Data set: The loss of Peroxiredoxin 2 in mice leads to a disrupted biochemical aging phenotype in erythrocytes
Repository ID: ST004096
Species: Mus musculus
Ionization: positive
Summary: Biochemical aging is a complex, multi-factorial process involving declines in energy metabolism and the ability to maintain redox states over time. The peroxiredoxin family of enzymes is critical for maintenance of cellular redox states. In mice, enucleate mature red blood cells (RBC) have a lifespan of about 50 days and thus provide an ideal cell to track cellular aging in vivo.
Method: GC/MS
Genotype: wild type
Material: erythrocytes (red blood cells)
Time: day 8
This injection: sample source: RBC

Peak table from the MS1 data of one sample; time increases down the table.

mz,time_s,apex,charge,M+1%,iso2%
97.0,1017,7.8e4,-,-,-
95.8,1017,2.4e5,-,-,-
177.2,1017,8.9e4,-,-,-
204.2,1017,8.5e4,-,-,-
295.3,1017,6.3e4,-,-,-
269.2,1017,6.0e4,-,-,-
325.4,1018,7.3e4,-,-,-
223.1,1018,6.7e4,-,-,-
279.7,1018,9.7e4,-,-,-
195.2,1018,6.4e4,-,-,-
146.6,1018,1.7e5,-,-,-
161.0,1018,6.2e4,-,-,-
206.0,1019,2.3e5,-,-,-
268.2,1019,7.1e4,-,-,-
415.3,1019,1.3e5,-,-,-
176.8,1019,9.2e4,-,-,-
356.1,1019,8.4e4,-,-,-
417.2,1019,6.0e4,-,-,-
190.2,1019,9.4e4,-,-,-
132.2,1019,7.8e4,-,-,-
266.2,1019,7.4e4,-,-,-
205.2,1020,1.5e5,-,-,-
95.5,1020,1.2e5,-,-,-
415.7,1020,6.2e4,-,-,-
328.7,1020,6.5e4,-,-,-
430.2,1021,1.2e5,-,-,-
431.2,1021,9.8e4,-,-,-
118.7,1021,7.4e4,-,-,-
102.9,1021,6.3e4,-,-,-
220.7,1021,7.1e4,-,-,-
205.0,1021,1.3e5,-,-,-
190.5,1021,7.8e4,-,-,-
146.0,1021,6.9e4,-,-,-
178.0,1021,6.0e4,-,-,-
343.1,1022,1.6e5,-,-,-
220.2,1022,6.8e4,-,-,-
430.9,1022,7.5e4,1,33,-
280.3,1022,1.1e5,-,-,-
119.2,1022,1.0e5,-,-,-
489.2,1023,6.4e4,-,-,-
204.4,1023,8.9e4,-,-,-
267.3,1023,1.4e5,-,-,-
135.0,1023,9.3e4,-,-,-
177.1,1023,9.0e4,-,-,-
190.2,1023,8.9e4,-,-,-
77.0,1023,6.6e4,-,-,-
340.1,1023,1.2e5,-,-,-
149.1,1023,1.0e5,-,-,-
210.1,1023,7.6e4,-,-,-
205.4,1024,1.8e5,-,-,-
223.1,1024,6.3e4,1,21,-
132.6,1024,1.4e5,-,-,-
115.0,1024,7.4e4,-,-,-
428.6,1024,6.0e4,-,-,-
219.1,1024,6.7e4,-,-,-
430.3,1024,6.6e4,-,-,-
194.1,1024,8.5e4,-,-,-
133.9,1024,6.0e4,-,-,-
266.3,1025,7.1e4,-,-,-
145.4,1025,5.9e4,-,-,-
279.1,1025,6.9e4,-,-,-
401.2,1025,6.7e4,1,42,19
95.3,1026,8.0e4,-,-,-
313.1,1026,6.7e4,-,-,-
415.1,1026,8.4e4,-,-,-
250.7,1026,6.2e4,-,-,-
203.0,1026,7.6e4,-,-,-
164.8,1026,6.9e4,-,-,-
431.3,1027,7.2e4,-,-,-
133.9,1027,6.0e4,-,-,-
96.0,1027,2.4e5,-,-,-
222.2,1027,6.5e4,-,-,-
206.2,1027,2.7e5,-,-,-
280.4,1027,1.6e5,-,-,-
223.1,1027,6.2e4,-,-,-
78.0,1028,9.3e4,-,-,-
190.3,1028,8.9e4,-,-,-
179.1,1028,6.4e4,-,-,-
327.0,1028,1.9e5,-,-,-
266.1,1028,1.0e5,-,-,-
356.1,1028,8.4e4,-,-,-
284.2,1028,8.1e4,-,-,-
344.2,1028,6.2e4,-,-,-
204.6,1028,8.1e4,-,-,-
328.0,1028,7.3e4,-,-,-
253.1,1028,1.0e5,1,22,-
117.0,1029,7.8e4,-,-,-
220.7,1029,1.0e5,-,-,-
268.2,1029,6.8e4,-,-,-
196.4,1029,6.0e4,-,-,-
133.4,1029,1.5e5,-,-,-
146.5,1029,1.1e5,-,-,-
97.0,1029,7.9e4,-,-,-
131.2,1029,6.5e4,-,-,-
134.3,1030,6.4e4,-,-,-
340.4,1030,1.4e5,-,-,-
401.1,1030,6.9e4,-,-,-
251.1,1030,6.7e4,-,-,-
195.2,1030,8.1e4,-,-,-
323.0,1030,5.9e4,-,-,-
